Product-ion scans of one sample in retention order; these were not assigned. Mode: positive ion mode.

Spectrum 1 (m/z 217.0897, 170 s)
	83.0193/414
	99.0164/77
	101.0322/173
	105.0430/110
	111.0177/647
	113.0328/220
	117.0314/72
	118.0393/59
	119.0092/114
	127.0510/142
	130.0402/148
	136.0377/630
	137.0379/86
	143.0509/70
	144.0582/285
	145.0621/64
	154.0456/61
	155.0477/999
	156.0571/120
	158.0748/89
	168.0598/137
	169.0667/101
	170.0742/88
	173.0602/408
	180.0603/250
	181.0678/90
	182.0764/104
	183.0794/55
	185.0891/62
	194.0774/167
	195.0848/286
	196.0931/210
	198.1077/81
	208.0939/111
	209.1005/109
	217.0899/65

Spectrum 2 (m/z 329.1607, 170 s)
	82.0348/84
	83.0301/149
	84.0147/542
	91.0255/87
	93.0412/100
	95.0571/450
	96.0534/99
	101.0437/112
	105.0428/97
	109.0743/271
	110.0702/91
	114.0647/118
	119.0598/219
	129.0412/347
	130.0253/999
	136.0516/327
	136.0883/82
	137.0721/823
	144.0586/147
	147.0546/203
	154.0642/100
	154.1003/749
	158.0758/82
	165.0697/281
	182.0977/510
	183.0832/99
	184.0900/99
	202.1044/162
	211.1070/101
	220.1159/141
	222.1099/83
	240.1225/217
	248.1135/100
	258.1343/144
	301.1804/91
	327.1597/198

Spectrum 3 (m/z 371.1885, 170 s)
	86.0662/127
	96.0527/95
	105.0429/134
	108.0545/171
	110.0696/133
	122.0714/113
	128.0457/238
	134.0721/155
	136.0379/99
	136.0890/167
	144.0576/220
	146.0730/93
	154.0642/258
	158.0751/160
	166.1016/97
	170.0750/108
	172.0917/209
	173.0712/103
	174.0713/157
	180.0817/999
	181.0825/136
	186.0730/105
	195.0838/93
	196.0930/104
	197.1076/93
	198.1083/109
	200.0895/180
	204.0824/89
	210.1080/107
	214.1052/124
	215.1209/98
	224.1264/157
	243.1197/102
	295.1681/129
	298.1312/254
	371.1884/232

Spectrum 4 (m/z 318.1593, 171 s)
	94.0367/382
	95.0400/24
	115.0284/24
	121.0390/20
	129.0453/25
	130.0408/30
	131.0609/29
	140.0471/999
	141.0501/74
	142.0430/26
	143.0616/29
	144.0580/28
	147.0575/24
	154.0625/25
	155.0634/23
	157.0787/31
	159.0590/23
	159.0948/40
	161.0748/23
	169.0797/26
	170.0394/320
	171.0431/44
	183.0955/28
	185.0767/31
	185.1118/24
	187.0930/22
	201.1095/30
	227.1270/23
	243.1230/39
	272.1501/24
	275.1618/36
	318.1600/35

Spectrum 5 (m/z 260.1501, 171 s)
	82.0349/693
	91.0255/141
	120.0558/175
	123.0431/221
	129.0458/105
	131.0494/151
	132.0565/366
	137.0600/241
	143.0499/176
	144.0573/460
	145.0643/137
	146.0735/115
	156.0583/127
	157.0670/226
	158.0743/390
	160.0551/130
	161.0618/799
	162.0682/226
	168.0599/127
	170.0404/124
	170.0750/199
	171.0817/120
	174.0711/579
	175.0775/145
	184.0928/158
	186.0726/702
	187.0784/181
	188.0881/999
	189.0949/337
	200.0891/520
	201.0946/137
	202.1042/252
	204.1200/307
	242.1387/156
	258.1346/340
	260.1505/518

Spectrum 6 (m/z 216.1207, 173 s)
	77.0076/25
	79.0240/42
	83.0298/25
	91.0261/29
	93.0283/46
	105.0422/49
	110.0444/131
	115.0272/26
	117.0315/141
	118.0391/113
	119.0089/25
	119.0473/46
	128.0369/34
	130.0408/423
	131.0472/91
	132.0575/38
	136.0370/102
	143.0502/149
	144.0577/999
	145.0645/194
	155.0532/42
	156.0587/69
	158.0747/55
	160.0903/107
	168.0610/101
	169.0663/47
	170.0743/45
	171.0831/30
	180.0598/28
	182.0777/57
	183.0793/33
	194.0783/27
	195.0853/52
	196.0925/55
	198.1095/51
	216.1205/78

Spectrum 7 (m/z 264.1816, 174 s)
	79.0241/434
	81.0397/496
	82.0352/999
	91.0251/654
	94.0002/484
	100.0481/436
	105.0426/794
	107.0222/462
	108.0544/342
	112.0124/936
	117.0436/735
	119.0600/784
	120.0560/691
	121.9977/519
	129.0445/500
	131.0600/324
	132.0567/635
	134.0724/693
	136.0387/340
	140.0109/368
	143.0611/402
	144.0565/972
	145.0762/395
	146.0750/497
	147.0573/410
	157.0762/449
	158.0747/806
	160.0905/340
	170.0764/423
	172.0905/401
	182.0749/368
	196.0937/337
	198.1086/402
	246.1708/326
	262.1609/341
	264.1808/407

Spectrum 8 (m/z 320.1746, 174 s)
	94.0364/86
	96.0162/280
	119.0593/60
	124.0140/77
	130.0404/127
	131.0606/82
	140.0470/337
	141.0476/63
	142.0264/344
	143.0620/125
	144.0584/73
	154.0577/88
	157.0790/74
	159.0952/548
	161.0744/88
	169.0804/627
	170.0833/94
	185.0764/70
	185.1128/104
	187.0922/624
	188.0948/69
	198.1086/94
	199.0929/71
	201.1088/61
	216.1213/599
	217.1245/74
	227.1263/100
	232.1527/96
	244.1182/565
	245.1206/84
	256.1551/133
	262.1297/999
	263.1328/133
	274.1671/116
	302.1635/96
	320.1750/315

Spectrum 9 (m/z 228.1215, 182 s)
	92.0205/34
	93.0285/166
	94.0357/62
	106.0379/24
	107.0459/57
	109.0377/29
	117.0313/144
	120.0554/22
	127.0076/120
	130.0405/199
	131.0485/999
	132.0555/218
	133.0620/25
	142.0432/36
	143.0502/49
	144.0574/302
	145.0634/49
	156.0579/59
	157.0668/108
	158.0743/149
	159.0827/31
	170.0754/828
	171.0812/192
	172.0912/245
	180.0618/23
	181.0683/92
	182.0758/86
	183.0853/22
	184.0905/23
	194.0780/23
	195.0863/30
	196.0923/26
	198.0724/42
	200.0887/37
	210.1090/35
	228.1222/57

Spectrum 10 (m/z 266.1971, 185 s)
	72.0498/39
	79.0244/28
	81.0397/39
	82.0350/277
	91.0251/54
	93.0411/38
	94.0365/27
	95.0207/26
	96.0536/39
	100.0480/999
	101.0510/49
	105.0425/141
	107.0211/30
	107.0585/72
	109.0741/22
	117.0437/39
	119.0596/50
	120.0560/22
	121.0758/33
	129.0459/22
	131.0588/37
	133.0760/23
	134.0715/30
	136.0369/21
	143.0613/22
	144.0575/70
	145.0782/43
	149.0733/46
	157.0771/23
	158.0750/33
	159.0923/30
	162.1063/25
	230.1727/27
	248.1859/57
	266.1988/90

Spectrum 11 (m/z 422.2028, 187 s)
	69.0022/57
	91.0250/49
	96.0523/56
	105.0431/65
	107.0226/56
	119.0596/49
	120.0561/81
	121.0399/60
	130.0393/96
	131.0611/219
	135.0552/62
	136.0394/50
	144.0572/131
	146.0368/59
	146.0738/52
	147.0576/134
	154.0618/64
	156.0578/57
	158.0740/52
	159.0611/148
	163.0538/68
	170.0756/92
	172.0905/51
	187.0560/999
	187.0926/59
	188.0566/264
	189.0613/55
	198.0735/95
	200.0890/66
	218.1001/66
	223.0707/65
	243.1228/346
	244.1225/63
	246.0981/120
	404.2030/73
	420.1999/72

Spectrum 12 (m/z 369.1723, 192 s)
	96.0523/124
	108.0540/190
	122.0710/211
	134.0722/178
	144.0574/161
	154.0636/382
	156.0582/149
	158.0744/476
	166.0649/162
	168.0594/155
	168.0799/133
	170.0760/160
	172.0913/195
	180.0812/183
	181.0684/237
	184.0924/181
	194.0778/316
	195.0848/201
	196.0933/749
	197.0966/145
	202.0683/707
	208.0945/155
	210.1096/239
	220.0925/139
	222.0743/140
	231.0968/270
	236.1275/120
	240.0861/373
	250.1437/253
	275.0894/455
	281.1884/148
	294.1372/145
	307.1698/158
	325.1800/301
	340.1327/124
	369.1721/999

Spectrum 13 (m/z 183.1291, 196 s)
	72.0499/999
	79.0223/72
	91.0252/281
	94.0422/81
	95.0213/121
	97.9409/58
	105.0420/66
	107.0569/52
	123.0573/74
	128.0346/85
	129.0469/57
	135.0506/55
	138.9811/102
	141.0460/136
	142.0417/98
	143.0476/54
	144.0559/57
	152.0380/110
	157.0664/72
	165.0493/70
	166.0575/80
	167.0518/71
	168.0578/88
	169.0652/54
	180.0623/52

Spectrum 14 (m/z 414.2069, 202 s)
	79.0239/78
	107.0221/341
	108.0252/26
	121.0390/47
	136.0378/910
	137.0399/62
	145.0778/32
	147.0574/36
	163.0903/999
	164.0939/127
	187.0918/20
	205.1041/690
	206.1074/103
	412.2351/29
	414.2067/270

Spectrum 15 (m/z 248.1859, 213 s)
	79.0245/350
	91.0257/510
	93.0421/226
	94.0360/412
	105.0425/510
	106.0385/279
	107.0223/215
	107.0554/318
	117.0434/809
	118.0388/496
	119.0574/275
	120.0554/486
	129.0456/526
	130.0437/288
	131.0542/404
	132.0578/331
	134.0715/295
	144.0583/648
	145.0672/406
	146.0732/532
	147.0784/184
	157.0669/230
	158.0751/683
	159.0831/285
	160.0898/999
	162.0333/206
	170.0777/348
	172.0915/420
	174.1066/246
	176.0505/186
	184.0925/211
	186.1075/280
	188.1229/682
	218.1375/326
	246.1704/507
	248.1859/938

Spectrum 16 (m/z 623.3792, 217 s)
	113.0693/25
	123.0918/66
	131.0614/29
	147.0578/38
	149.0736/58
	157.0790/51
	173.0757/68
	174.0831/140
	175.0911/110
	201.1093/39
	227.1278/36
	229.1427/38
	245.1389/38
	297.2090/120
	298.2161/118
	299.2215/41
	301.1674/36
	301.2032/24
	315.2205/139
	316.2280/228
	317.2328/67
	355.2178/28
	359.2126/49
	393.9635/35
	407.2873/48
	413.9695/26
	425.2993/187
	426.3015/62
	443.3104/999
	444.3135/342
	445.3171/51
	455.9828/29
	475.9884/41
	477.9856/64
	540.0049/178
	558.0136/52

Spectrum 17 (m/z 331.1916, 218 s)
	144.0578/33
	150.0689/35
	160.0899/26
	165.0819/28
	166.0659/26
	172.0921/27
	176.0863/24
	177.0463/66
	177.0941/39
	178.1009/38
	184.0808/24
	186.1082/26
	190.0683/31
	202.1045/121
	203.1066/29
	204.0765/34
	208.0792/237
	209.0837/47
	221.0890/56
	224.1006/56
	234.0982/26
	242.1391/42
	243.1346/39
	246.0987/24
	256.1557/85
	257.1509/57
	259.1298/38
	267.1357/28
	270.1714/71
	271.1747/29
	286.2028/25
	287.1280/62
	301.1451/56
	302.1514/36
	329.1804/40
	331.1920/999

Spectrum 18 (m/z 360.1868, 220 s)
	169.0677/181
	170.0718/29
	182.0763/20
	196.0935/26
	207.0850/20
	208.0944/361
	209.0979/50
	225.0982/77
	226.1046/42
	238.1069/280
	239.1124/36
	245.1044/31
	246.1117/22
	250.1082/52
	263.1161/28
	264.1241/58
	265.1315/45
	276.1250/30
	284.1315/38
	288.1259/70
	290.1416/46
	291.1495/21
	302.1424/975
	303.1468/239
	304.1559/98
	305.1629/22
	330.1396/24
	342.1753/28
	360.1867/999

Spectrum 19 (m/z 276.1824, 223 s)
	79.0241/33
	82.0350/73
	91.0251/52
	96.0526/357
	96.9998/30
	105.0415/46
	107.0219/258
	107.0582/24
	108.0540/33
	112.0496/47
	114.0649/999
	115.0690/24
	117.0441/38
	119.0598/31
	131.0600/32
	133.0763/23
	143.0610/21
	144.0580/27
	145.0786/27
	146.0730/23
	149.0726/56
	159.0573/24
	162.0704/22
	165.0807/37
	166.0882/57
	186.0749/28
	274.2031/31

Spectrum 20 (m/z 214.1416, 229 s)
	93.0288/65
	106.0377/52
	107.0462/339
	108.0525/51
	117.0316/37
	120.0553/219
	124.0510/30
	130.0407/159
	131.0486/999
	132.0543/156
	143.0502/33
	144.0578/431
	145.0638/80
	154.0429/22
	156.0590/44
	157.0666/161
	158.0743/162
	159.0797/31
	170.0759/339
	171.0815/67
	172.0911/50
	184.0928/716
	185.0991/164
	186.1080/255
	187.1127/23
	214.1417/120

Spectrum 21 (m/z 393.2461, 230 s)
	170.0756/37
	172.0915/44
	187.0798/118
	196.0931/21
	197.1011/37
	198.0730/55
	198.1092/35
	200.0888/28
	226.1433/27
	244.1542/125
	245.1573/24
	254.1395/196
	255.1426/36
	272.1511/999
	273.1546/187
	393.2462/131

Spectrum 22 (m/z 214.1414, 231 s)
	79.0252/24
	91.0256/43
	93.0287/41
	95.0578/28
	106.0391/47
	107.0464/244
	108.0513/36
	117.0320/70
	119.0467/47
	120.0547/198
	129.0458/24
	130.0412/206
	131.0485/999
	132.0549/154
	133.0630/24
	142.0428/38
	143.0507/32
	144.0580/347
	145.0646/72
	146.0723/33
	154.0433/56
	155.0508/33
	156.0585/72
	157.0676/177
	158.0745/121
	159.0794/23
	168.0608/32
	170.0754/295
	171.0806/47
	172.0548/56
	173.0629/38
	174.0706/53
	184.0927/560
	185.0984/125
	186.1081/197
	214.1418/74

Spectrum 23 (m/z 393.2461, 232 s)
	132.0562/28
	144.0579/26
	158.0739/23
	170.0757/60
	172.0914/61
	186.0718/33
	187.0797/150
	188.0840/25
	196.0934/30
	197.1013/47
	198.0731/76
	198.1085/46
	200.0887/36
	226.1425/29
	244.1547/135
	245.1572/27
	254.1392/227
	255.1433/45
	272.1510/999
	273.1539/177
	393.2453/57

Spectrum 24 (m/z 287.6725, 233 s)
	120.0550/415
	121.0625/222
	144.0579/77
	146.0731/171
	158.0748/119
	159.0828/155
	160.0902/230
	170.0759/113
	171.0826/82
	172.0904/101
	174.1072/501
	177.0840/152
	178.0923/101
	184.0920/242
	186.1073/88
	191.1010/218
	196.0939/145
	197.1004/113
	198.1091/211
	208.0950/154
	209.1021/613
	210.1086/239
	222.1108/179
	223.1169/119
	225.1334/95
	234.1124/150
	234.1405/999
	235.1184/84
	236.1283/107
	248.1287/107
	249.1348/95
	250.1523/144
	262.1446/141
	263.1518/146
	276.1618/123
	282.1723/269

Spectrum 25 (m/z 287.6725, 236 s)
	120.0547/28
	136.0385/29
	177.0944/999
	178.0984/147
	184.0928/31
	230.1372/21
	258.1346/23

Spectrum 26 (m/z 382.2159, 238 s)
	79.0237/57
	85.0353/45
	91.0253/23
	93.0415/24
	95.0568/21
	97.0361/26
	105.0430/44
	107.0221/435
	107.0579/72
	108.0249/35
	117.0439/22
	119.0606/32
	121.0755/58
	129.0452/24
	131.0609/29
	133.0771/23
	136.0377/999
	137.0401/70
	144.0571/23
	145.0778/70
	147.0929/36
	149.0733/743
	150.0771/70
	163.0899/120
	171.0957/35
	182.1340/350
	183.1369/42
	187.1281/36
	189.1084/43
	205.1405/617
	206.1438/97
	247.1540/238
	248.1573/37
	380.2713/84
	382.2161/190

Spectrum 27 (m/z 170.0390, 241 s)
	115.0281/999
	116.0310/84
	141.0338/50
	142.0419/147
	153.0464/27
	170.0390/209

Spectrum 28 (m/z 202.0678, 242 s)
	91.0253/23
	115.0281/966
	116.0310/86
	117.0317/29
	129.0464/22
	140.0280/22
	141.0335/43
	142.0415/654
	143.0482/96
	144.0228/23
	156.0602/32
	157.0634/24
	160.0533/43
	169.0316/73
	170.0394/999
	171.0425/98

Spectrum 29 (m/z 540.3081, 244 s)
	95.0319/309
	111.0286/25
	139.0267/75
	154.1117/909
	155.1149/104
	198.1053/999
	199.1078/112
	200.0670/31
	229.1426/163
	230.1465/23
	260.1866/107
	342.1972/25
	373.2773/41
	496.3159/76
	497.3175/27
	537.3665/42
	538.3146/112
	540.3085/221

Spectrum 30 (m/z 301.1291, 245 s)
	93.0402/43
	105.0439/48
	107.0210/48
	107.0564/33
	111.0663/48
	119.0236/73
	120.0553/34
	134.0723/34
	144.0576/52
	145.0744/41
	147.0211/295
	149.0751/52
	158.0747/45
	163.0771/108
	164.0822/55
	168.0593/55
	169.0794/45
	172.0911/37
	178.1017/111
	181.0302/556
	182.0317/47
	184.0924/41
	186.0720/72
	190.1033/537
	191.1113/999
	192.1163/124
	196.0922/50
	197.1004/39
	200.0875/58
	202.1050/105
	216.1206/36
	227.0877/43
	272.1501/60
	299.0746/48
	299.2074/65
	301.1280/115

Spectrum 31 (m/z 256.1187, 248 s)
	91.0248/61
	92.0207/71
	105.0424/53
	107.0227/133
	110.0328/39
	117.0327/97
	120.0190/65
	121.0270/266
	122.0339/57
	130.0404/224
	131.0482/400
	132.0550/112
	135.0437/92
	144.0578/72
	156.0604/64
	157.0653/54
	158.0746/78
	159.0460/999
	160.0526/213
	168.0614/44
	170.0770/69
	172.0553/276
	175.0415/41
	181.0695/58
	184.0560/40
	185.0650/64
	186.0731/57
	198.0732/783
	199.0798/170
	200.0884/328
	209.0655/66
	210.0730/61
	227.0779/38
	228.0870/40
	238.1055/49
	256.1177/95

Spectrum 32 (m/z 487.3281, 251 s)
	136.0384/40
	142.1001/56
	144.0573/646
	145.0610/69
	158.0741/37
	170.0757/63
	172.0911/56
	184.0937/40
	184.1092/29
	186.1095/40
	196.0933/30
	210.1110/37
	212.1491/48
	222.1100/50
	224.1265/45
	228.1577/36
	232.1907/51
	242.1370/56
	244.1546/249
	245.1572/48
	250.2010/74
	282.1718/31
	284.2095/58
	294.1738/163
	295.1754/38
	342.2527/69
	354.2546/315
	355.2591/75
	366.2339/604
	367.2370/151
	368.2435/35
	410.2614/55
	430.2679/34
	484.3008/39
	485.3204/220
	487.3281/999

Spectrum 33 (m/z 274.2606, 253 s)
	70.0332/36
	88.0461/88
	91.0263/22
	102.0643/43
	106.0590/83
	107.0222/57
	144.0592/35
	154.0632/28
	155.0639/24
	156.0600/21
	158.0742/23
	159.0825/22
	170.0768/61
	172.0914/41
	180.0603/27
	181.0706/24
	182.0796/25
	183.0895/24
	184.0930/35
	194.0772/41
	195.0851/115
	196.0925/64
	198.1088/59
	208.0963/27
	209.1019/97
	210.1079/32
	211.1165/22
	212.1254/28
	213.1338/50
	224.1267/495
	225.1287/67
	230.2323/33
	242.1386/268
	243.1418/42
	256.2495/176
	274.2606/999

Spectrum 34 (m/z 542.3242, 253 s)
	95.0318/246
	111.0287/24
	139.0267/46
	154.1116/846
	155.1143/92
	198.1054/999
	199.1081/105
	200.0689/21
	244.1524/25
	375.2924/67
	498.3332/82
	499.3333/43
	500.3468/28
	501.3447/107
	502.3444/33
	539.2883/27
	539.3497/31
	540.3317/50
	542.3258/234

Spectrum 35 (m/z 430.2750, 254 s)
	136.0379/999
	137.0228/42
	137.0396/65
	139.0880/52
	144.0580/206
	145.0625/31
	256.2126/23
	285.1830/61
	301.1783/34
	414.2810/29
	428.2644/55
	430.2743/125

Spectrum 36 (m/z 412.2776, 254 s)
	177.0947/20
	188.0879/673
	189.0920/99
	200.0886/172
	201.0929/24
	202.1048/40
	203.1123/28
	216.1212/236
	217.1249/47
	230.1374/41
	238.1077/27
	244.1555/51
	252.1244/94
	253.1285/23
	266.1406/70
	280.1566/28
	288.1472/32
	294.1743/33
	303.1726/24
	304.1783/23
	366.1972/24
	410.2625/957
	412.2780/999

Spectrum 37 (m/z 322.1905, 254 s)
	96.0515/30
	105.0421/25
	107.0225/73
	114.0660/66
	122.0351/175
	132.0570/34
	138.0319/49
	143.0593/20
	144.0596/46
	145.0647/36
	146.0740/27
	149.0737/29
	154.0643/208
	155.0661/21
	158.0685/29
	162.0703/23
	166.0673/28
	172.0763/999
	173.0795/63
	175.0857/21
	180.0816/128
	195.1438/28
	200.0888/26
	214.1046/21
	228.1190/21
	234.1338/46
	244.1525/25
	246.1346/24
	262.1657/207
	263.1686/50
	322.1931/23

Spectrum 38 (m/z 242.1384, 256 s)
	109.0385/42
	118.0391/84
	120.0546/40
	128.0366/45
	129.0444/47
	130.0403/222
	131.0471/63
	135.0559/41
	141.0453/39
	142.0426/76
	143.0500/92
	144.0575/359
	145.0655/368
	146.0708/66
	153.0479/59
	154.0439/111
	155.0507/186
	156.0586/388
	157.0652/127
	158.0747/259
	168.0601/169
	169.0688/78
	170.0757/999
	171.0818/303
	172.0894/49
	180.0606/40
	184.0925/386
	185.0996/260
	186.0716/73
	186.1075/177
	194.0773/48
	195.0857/93
	198.1093/78
	209.1017/43
	224.1263/97
	242.1385/198

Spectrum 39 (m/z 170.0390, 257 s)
	89.0093/22
	115.0280/999
	116.0305/90
	140.0255/20
	141.0339/55
	142.0418/171
	170.0389/273

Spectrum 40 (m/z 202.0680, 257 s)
	115.0280/871
	116.0311/79
	140.0253/22
	141.0340/45
	142.0417/602
	143.0481/127
	144.0208/45
	144.0571/43
	145.0287/48
	160.0540/120
	169.0316/61
	170.0391/999
	171.0419/82

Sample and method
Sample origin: Chalciporus piperatus
Mass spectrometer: impact HD
Material: mushroom fruiting body tissue
Setting: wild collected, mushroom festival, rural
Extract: methanol
Study: Mount Pisgah Mushrooms 2019 Samples
Tags: Mushrooms, Mount Pisgah
